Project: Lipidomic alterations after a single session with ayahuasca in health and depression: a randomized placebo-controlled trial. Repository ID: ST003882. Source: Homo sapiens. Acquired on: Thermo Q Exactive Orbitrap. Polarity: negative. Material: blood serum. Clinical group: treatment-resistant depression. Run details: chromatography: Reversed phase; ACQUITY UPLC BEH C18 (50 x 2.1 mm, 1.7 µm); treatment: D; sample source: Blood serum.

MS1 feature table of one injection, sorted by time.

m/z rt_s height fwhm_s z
211.018 4 6.3e4 6 -
235.046 5 9.7e4 6 -
490.851 5 9.2e4 3 -
427.050 6 1.0e5 9 -
144.870 6 7.2e4 5 -
330.947 6 6.0e4 9 -
210.923 7 8.7e4 8 -
255.088 7 7.8e4 8 -
591.142 7 7.3e4 6 -
486.136 8 8.6e4 9 -
249.062 8 7.9e4 6 -
456.908 8 7.1e4 7 -
218.963 8 7.0e4 5 -
163.061 8 6.8e4 7 -
408.869 8 2.1e5 11 -
138.971 8 1.1e5 12 -
213.077 8 8.8e4 6 -
330.842 8 8.3e4 4 -
126.996 8 8.3e4 7 -
325.311 8 7.9e4 4 -
285.134 8 7.0e4 5 -
330.892 9 2.9e5 6 -
174.937 9 2.0e5 6 -
577.127 9 2.0e5 9 -
465.431 9 1.2e5 4 -
262.953 9 1.2e5 8 -
194.928 9 1.1e5 8 -
261.062 9 9.5e4 14 -
196.976 9 7.9e4 6 -
268.946 9 7.5e4 6 -
340.930 10 3.1e5 6 -
418.908 10 2.0e5 4 -
163.025 10 1.9e5 8 -
191.020 10 1.9e5 11 -
205.035 10 1.3e5 12 -
504.857 10 1.1e5 7 -
233.030 10 9.3e4 9 -
108.996 10 9.2e4 7 -
217.035 10 8.9e4 4 -
208.016 10 7.4e4 6 -
